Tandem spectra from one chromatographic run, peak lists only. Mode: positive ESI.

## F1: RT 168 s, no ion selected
MZ: 412.3 intensity: 100; MZ: 413.1 intensity: 50; MZ: 419.5 intensity: 50; MZ: 707.6 intensity: 50; MZ: 910.3 intensity: 50

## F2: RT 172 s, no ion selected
MZ: 608.4 intensity: 100; MZ: 705.9 intensity: 100; MZ: 839.0 intensity: 100; MZ: 1092.1 intensity: 100

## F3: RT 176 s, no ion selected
MZ: 502.8 intensity: 100; MZ: 588.9 intensity: 100; MZ: 603.0 intensity: 100; MZ: 664.0 intensity: 100

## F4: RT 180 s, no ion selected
MZ: 419.1 intensity: 100; MZ: 492.2 intensity: 100; MZ: 509.4 intensity: 100; MZ: 709.3 intensity: 100

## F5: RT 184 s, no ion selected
MZ: 406.9 intensity: 50; MZ: 419.4 intensity: 100; MZ: 463.6 intensity: 50; MZ: 620.7 intensity: 50

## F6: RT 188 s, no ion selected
MZ: 604.8 intensity: 50; MZ: 735.5 intensity: 50; MZ: 839.7 intensity: 100

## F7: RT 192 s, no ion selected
MZ: 419.6 intensity: 50; MZ: 474.2 intensity: 50; MZ: 548.9 intensity: 50; MZ: 640.1 intensity: 100

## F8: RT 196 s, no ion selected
MZ: 419.3 intensity: 100; MZ: 604.3 intensity: 100; MZ: 651.5 intensity: 100; MZ: 710.6 intensity: 100; MZ: 775.1 intensity: 100; MZ: 818.5 intensity: 100

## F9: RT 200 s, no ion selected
MZ: 629.1 intensity: 100; MZ: 728.8 intensity: 100; MZ: 1002.1 intensity: 100

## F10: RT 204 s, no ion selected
MZ: 604.4 intensity: 100; MZ: 620.3 intensity: 100; MZ: 732.7 intensity: 100; MZ: 866.0 intensity: 100; MZ: 1032.8 intensity: 100; MZ: 1107.2 intensity: 100

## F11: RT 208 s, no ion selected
MZ: 542.0 intensity: 100

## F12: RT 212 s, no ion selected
MZ: 604.3 intensity: 100; MZ: 749.8 intensity: 100

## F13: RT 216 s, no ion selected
MZ: 619.2 intensity: 100; MZ: 642.4 intensity: 100; MZ: 743.9 intensity: 100; MZ: 814.3 intensity: 100

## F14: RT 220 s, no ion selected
MZ: 645.9 intensity: 100; MZ: 794.9 intensity: 100

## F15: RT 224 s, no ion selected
MZ: 428.2 intensity: 50; MZ: 582.0 intensity: 50; MZ: 589.5 intensity: 50; MZ: 619.5 intensity: 50; MZ: 665.8 intensity: 100

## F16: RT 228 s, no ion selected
MZ: 480.4 intensity: 100; MZ: 590.6 intensity: 50; MZ: 608.2 intensity: 50

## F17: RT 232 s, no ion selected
MZ: 468.6 intensity: 50; MZ: 480.8 intensity: 50; MZ: 536.6 intensity: 50; MZ: 593.3 intensity: 50; MZ: 658.7 intensity: 50; MZ: 776.5 intensity: 100

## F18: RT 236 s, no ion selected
MZ: 677.6 intensity: 100; MZ: 734.7 intensity: 100

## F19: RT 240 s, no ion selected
MZ: 607.0 intensity: 100

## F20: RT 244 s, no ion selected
MZ: 400.5 intensity: 100; MZ: 450.6 intensity: 100; MZ: 468.5 intensity: 100; MZ: 619.4 intensity: 100; MZ: 678.6 intensity: 100

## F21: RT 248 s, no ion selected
MZ: 462.8 intensity: 100; MZ: 473.5 intensity: 100; MZ: 689.7 intensity: 100

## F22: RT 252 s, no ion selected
MZ: 425.2 intensity: 50; MZ: 451.5 intensity: 100; MZ: 679.9 intensity: 50; MZ: 764.2 intensity: 50; MZ: 774.5 intensity: 50

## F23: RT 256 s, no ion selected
MZ: 522.9 intensity: 100; MZ: 604.5 intensity: 100

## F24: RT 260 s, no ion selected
MZ: 408.4 intensity: 100; MZ: 510.3 intensity: 100

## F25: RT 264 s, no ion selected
MZ: 480.9 intensity: 100; MZ: 642.7 intensity: 50

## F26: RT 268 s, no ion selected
MZ: 454.5 intensity: 50; MZ: 468.0 intensity: 100; MZ: 609.1 intensity: 50; MZ: 622.3 intensity: 50; MZ: 639.5 intensity: 50; MZ: 664.0 intensity: 50

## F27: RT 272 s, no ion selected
MZ: 468.6 intensity: 100; MZ: 469.0 intensity: 100; MZ: 469.8 intensity: 100

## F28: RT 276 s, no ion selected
MZ: 468.2 intensity: 100; MZ: 468.4 intensity: 100; MZ: 468.6 intensity: 100; MZ: 560.7 intensity: 100; MZ: 582.4 intensity: 100; MZ: 624.5 intensity: 100; MZ: 628.2 intensity: 100; MZ: 664.3 intensity: 100; MZ: 668.9 intensity: 100; MZ: 765.4 intensity: 100

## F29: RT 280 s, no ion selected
MZ: 468.8 intensity: 100; MZ: 480.9 intensity: 100; MZ: 492.4 intensity: 100; MZ: 604.5 intensity: 100; MZ: 734.7 intensity: 100

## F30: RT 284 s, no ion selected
MZ: 419.0 intensity: 100; MZ: 468.5 intensity: 100; MZ: 468.7 intensity: 100; MZ: 468.9 intensity: 100; MZ: 480.5 intensity: 100; MZ: 482.7 intensity: 100; MZ: 641.6 intensity: 100

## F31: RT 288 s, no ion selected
MZ: 468.2 intensity: 100; MZ: 468.7 intensity: 50; MZ: 469.2 intensity: 50; MZ: 480.5 intensity: 50; MZ: 542.8 intensity: 50; MZ: 557.1 intensity: 50; MZ: 561.0 intensity: 50; MZ: 593.5 intensity: 50; MZ: 699.2 intensity: 50

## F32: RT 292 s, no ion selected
MZ: 494.5 intensity: 100; MZ: 640.0 intensity: 100; MZ: 676.0 intensity: 100; MZ: 1098.8 intensity: 100

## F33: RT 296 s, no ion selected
MZ: 411.3 intensity: 100; MZ: 468.4 intensity: 100; MZ: 518.0 intensity: 100; MZ: 518.9 intensity: 100; MZ: 734.0 intensity: 100

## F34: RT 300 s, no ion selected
MZ: 468.5 intensity: 50; MZ: 468.7 intensity: 100; MZ: 469.7 intensity: 50; MZ: 480.3 intensity: 50; MZ: 481.2 intensity: 50; MZ: 492.5 intensity: 50; MZ: 581.4 intensity: 50; MZ: 664.2 intensity: 50

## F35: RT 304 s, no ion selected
MZ: 468.0 intensity: 100; MZ: 468.8 intensity: 50; MZ: 494.3 intensity: 50; MZ: 494.6 intensity: 100; MZ: 494.8 intensity: 50; MZ: 523.0 intensity: 50; MZ: 542.7 intensity: 50

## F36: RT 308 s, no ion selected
MZ: 431.2 intensity: 50; MZ: 468.2 intensity: 50; MZ: 468.9 intensity: 50; MZ: 511.3 intensity: 100; MZ: 1047.2 intensity: 100

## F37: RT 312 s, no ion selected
MZ: 468.7 intensity: 50; MZ: 469.0 intensity: 50; MZ: 494.5 intensity: 100; MZ: 494.8 intensity: 50; MZ: 518.6 intensity: 50; MZ: 639.4 intensity: 50; MZ: 641.8 intensity: 50; MZ: 742.0 intensity: 50; MZ: 749.2 intensity: 50

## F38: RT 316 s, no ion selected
MZ: 408.2 intensity: 50; MZ: 468.0 intensity: 50; MZ: 468.3 intensity: 50; MZ: 468.7 intensity: 50; MZ: 468.9 intensity: 50; MZ: 494.7 intensity: 50; MZ: 494.9 intensity: 50; MZ: 495.5 intensity: 100; MZ: 544.9 intensity: 50; MZ: 568.4 intensity: 50; MZ: 587.2 intensity: 50; MZ: 601.7 intensity: 50; MZ: 853.2 intensity: 50; MZ: 992.8 intensity: 50

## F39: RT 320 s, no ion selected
MZ: 468.2 intensity: 50; MZ: 468.6 intensity: 50; MZ: 470.2 intensity: 50; MZ: 488.6 intensity: 50; MZ: 492.5 intensity: 100; MZ: 493.8 intensity: 50; MZ: 494.3 intensity: 50; MZ: 494.5 intensity: 50; MZ: 494.7 intensity: 50; MZ: 496.2 intensity: 50; MZ: 534.7 intensity: 50; MZ: 749.9 intensity: 50

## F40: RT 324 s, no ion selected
MZ: 407.3 intensity: 50; MZ: 411.5 intensity: 50; MZ: 468.5 intensity: 50; MZ: 492.6 intensity: 50; MZ: 494.2 intensity: 50; MZ: 494.7 intensity: 50; MZ: 495.6 intensity: 50; MZ: 509.8 intensity: 50; MZ: 520.8 intensity: 50; MZ: 542.8 intensity: 50; MZ: 544.4 intensity: 50; MZ: 716.8 intensity: 100; MZ: 831.6 intensity: 100

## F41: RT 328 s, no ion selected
MZ: 468.2 intensity: 50; MZ: 468.6 intensity: 50; MZ: 469.2 intensity: 100; MZ: 480.6 intensity: 50; MZ: 494.1 intensity: 50; MZ: 494.3 intensity: 50; MZ: 494.8 intensity: 100; MZ: 495.4 intensity: 50; MZ: 495.8 intensity: 50; MZ: 544.9 intensity: 50; MZ: 545.6 intensity: 50; MZ: 546.7 intensity: 100; MZ: 560.8 intensity: 100

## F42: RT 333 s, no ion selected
MZ: 468.2 intensity: 50; MZ: 494.4 intensity: 100; MZ: 494.6 intensity: 100; MZ: 494.8 intensity: 100; MZ: 532.1 intensity: 50; MZ: 536.6 intensity: 50; MZ: 544.0 intensity: 50; MZ: 544.7 intensity: 50; MZ: 568.5 intensity: 50; MZ: 569.8 intensity: 50; MZ: 764.1 intensity: 100

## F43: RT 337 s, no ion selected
MZ: 468.5 intensity: 100; MZ: 482.5 intensity: 100; MZ: 494.2 intensity: 100; MZ: 494.5 intensity: 100; MZ: 494.7 intensity: 100; MZ: 518.8 intensity: 100; MZ: 522.3 intensity: 100; MZ: 544.7 intensity: 100; MZ: 569.3 intensity: 100; MZ: 593.2 intensity: 100

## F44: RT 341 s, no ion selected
MZ: 454.6 intensity: 33; MZ: 468.5 intensity: 100; MZ: 468.9 intensity: 33; MZ: 494.0 intensity: 33; MZ: 494.5 intensity: 33; MZ: 494.8 intensity: 33; MZ: 497.1 intensity: 33; MZ: 520.1 intensity: 33; MZ: 572.4 intensity: 33; MZ: 597.3 intensity: 33; MZ: 606.7 intensity: 33; MZ: 620.7 intensity: 33; MZ: 679.8 intensity: 33; MZ: 811.7 intensity: 67

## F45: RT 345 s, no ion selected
MZ: 468.1 intensity: 50; MZ: 468.6 intensity: 50; MZ: 469.1 intensity: 50; MZ: 493.9 intensity: 50; MZ: 494.2 intensity: 100; MZ: 494.5 intensity: 50; MZ: 494.7 intensity: 50; MZ: 495.5 intensity: 50; MZ: 495.7 intensity: 50; MZ: 520.0 intensity: 50; MZ: 544.4 intensity: 50; MZ: 544.8 intensity: 50; MZ: 642.4 intensity: 50; MZ: 841.1 intensity: 100

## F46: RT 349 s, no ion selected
MZ: 468.2 intensity: 33; MZ: 468.7 intensity: 33; MZ: 483.0 intensity: 33; MZ: 494.3 intensity: 33; MZ: 494.6 intensity: 33; MZ: 512.0 intensity: 33; MZ: 512.6 intensity: 33; MZ: 514.9 intensity: 33; MZ: 544.2 intensity: 100; MZ: 568.2 intensity: 33

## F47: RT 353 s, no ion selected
MZ: 468.1 intensity: 50; MZ: 489.3 intensity: 50; MZ: 494.2 intensity: 50; MZ: 494.5 intensity: 100; MZ: 494.9 intensity: 50; MZ: 495.9 intensity: 50; MZ: 504.8 intensity: 50; MZ: 520.7 intensity: 100; MZ: 521.9 intensity: 50; MZ: 544.1 intensity: 50; MZ: 545.2 intensity: 50; MZ: 545.5 intensity: 50; MZ: 569.0 intensity: 50; MZ: 570.5 intensity: 50

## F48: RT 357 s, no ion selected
MZ: 468.6 intensity: 33; MZ: 469.3 intensity: 33; MZ: 493.5 intensity: 33; MZ: 494.1 intensity: 33; MZ: 494.5 intensity: 33; MZ: 494.8 intensity: 33; MZ: 495.1 intensity: 33; MZ: 520.4 intensity: 33; MZ: 545.0 intensity: 33; MZ: 568.6 intensity: 100; MZ: 568.9 intensity: 33; MZ: 607.1 intensity: 33

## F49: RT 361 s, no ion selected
MZ: 468.3 intensity: 67; MZ: 488.8 intensity: 33; MZ: 494.3 intensity: 100; MZ: 494.7 intensity: 33; MZ: 495.6 intensity: 33; MZ: 496.0 intensity: 33; MZ: 520.5 intensity: 33; MZ: 520.9 intensity: 33; MZ: 543.9 intensity: 33; MZ: 568.7 intensity: 67; MZ: 569.2 intensity: 33; MZ: 570.5 intensity: 33

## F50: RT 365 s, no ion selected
MZ: 468.3 intensity: 50; MZ: 468.7 intensity: 50; MZ: 495.0 intensity: 50; MZ: 495.7 intensity: 50; MZ: 512.6 intensity: 100; MZ: 544.6 intensity: 100; MZ: 545.1 intensity: 50; MZ: 545.6 intensity: 50; MZ: 568.7 intensity: 50; MZ: 570.4 intensity: 50; MZ: 570.6 intensity: 100; MZ: 571.5 intensity: 50

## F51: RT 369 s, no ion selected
MZ: 494.1 intensity: 100; MZ: 494.4 intensity: 50; MZ: 520.8 intensity: 50; MZ: 544.5 intensity: 50; MZ: 567.6 intensity: 50; MZ: 711.5 intensity: 50

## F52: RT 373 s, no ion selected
MZ: 468.2 intensity: 33; MZ: 468.6 intensity: 33; MZ: 493.9 intensity: 33; MZ: 494.2 intensity: 100; MZ: 494.4 intensity: 33; MZ: 494.9 intensity: 33; MZ: 495.6 intensity: 33; MZ: 520.6 intensity: 33; MZ: 521.1 intensity: 33; MZ: 521.5 intensity: 33; MZ: 544.8 intensity: 33; MZ: 568.4 intensity: 33; MZ: 754.3 intensity: 33

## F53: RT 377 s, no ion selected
MZ: 494.7 intensity: 50; MZ: 511.4 intensity: 50; MZ: 520.7 intensity: 50; MZ: 521.3 intensity: 50; MZ: 521.6 intensity: 50; MZ: 544.6 intensity: 50; MZ: 568.5 intensity: 100; MZ: 572.3 intensity: 50

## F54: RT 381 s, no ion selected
MZ: 494.3 intensity: 50; MZ: 494.7 intensity: 100; MZ: 495.5 intensity: 50; MZ: 512.6 intensity: 50; MZ: 520.3 intensity: 100; MZ: 544.6 intensity: 100; MZ: 563.9 intensity: 50; MZ: 568.0 intensity: 50; MZ: 716.4 intensity: 50

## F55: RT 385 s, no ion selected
MZ: 482.5 intensity: 100; MZ: 493.9 intensity: 50; MZ: 494.5 intensity: 100; MZ: 495.2 intensity: 50; MZ: 495.6 intensity: 50; MZ: 520.1 intensity: 50; MZ: 520.3 intensity: 50; MZ: 520.6 intensity: 100; MZ: 541.1 intensity: 50; MZ: 545.0 intensity: 50; MZ: 570.6 intensity: 100

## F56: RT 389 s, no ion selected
MZ: 494.3 intensity: 50; MZ: 494.5 intensity: 50; MZ: 494.7 intensity: 50; MZ: 495.1 intensity: 50; MZ: 507.8 intensity: 50; MZ: 509.2 intensity: 50; MZ: 509.8 intensity: 50; MZ: 512.3 intensity: 50; MZ: 520.2 intensity: 50; MZ: 544.2 intensity: 50; MZ: 546.4 intensity: 50; MZ: 563.9 intensity: 100; MZ: 572.5 intensity: 50; MZ: 670.0 intensity: 50

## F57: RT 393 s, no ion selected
MZ: 493.8 intensity: 50; MZ: 494.1 intensity: 50; MZ: 494.3 intensity: 50; MZ: 521.2 intensity: 50; MZ: 544.3 intensity: 100; MZ: 544.8 intensity: 50; MZ: 570.7 intensity: 50; MZ: 581.0 intensity: 50; MZ: 703.1 intensity: 50

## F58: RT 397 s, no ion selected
MZ: 495.5 intensity: 50; MZ: 495.7 intensity: 50; MZ: 509.7 intensity: 100; MZ: 519.8 intensity: 50; MZ: 544.7 intensity: 50; MZ: 554.0 intensity: 50; MZ: 570.3 intensity: 50

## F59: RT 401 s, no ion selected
MZ: 405.4 intensity: 50; MZ: 457.9 intensity: 50; MZ: 468.4 intensity: 50; MZ: 469.2 intensity: 50; MZ: 494.3 intensity: 50; MZ: 494.5 intensity: 50; MZ: 520.4 intensity: 100; MZ: 520.9 intensity: 50; MZ: 544.3 intensity: 50; MZ: 544.9 intensity: 50; MZ: 546.3 intensity: 50; MZ: 563.6 intensity: 100; MZ: 563.9 intensity: 50; MZ: 570.7 intensity: 50

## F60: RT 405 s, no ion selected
MZ: 482.7 intensity: 50; MZ: 509.1 intensity: 50; MZ: 522.2 intensity: 50; MZ: 536.5 intensity: 100; MZ: 544.8 intensity: 50; MZ: 570.9 intensity: 50; MZ: 604.3 intensity: 50

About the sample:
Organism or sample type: Mus musculus
MS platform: ABI Sciex 4000 QTrap
Preparation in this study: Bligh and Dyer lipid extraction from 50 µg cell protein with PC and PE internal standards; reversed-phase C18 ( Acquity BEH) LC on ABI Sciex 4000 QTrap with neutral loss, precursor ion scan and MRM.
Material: cultured mouse embryonic fibroblasts
Method: reversed phase, PC detection
Sample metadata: chromatography: Reversed phase; Aquity BEH C18 (150 × 1.0 mm, 1.7 μm)
Title: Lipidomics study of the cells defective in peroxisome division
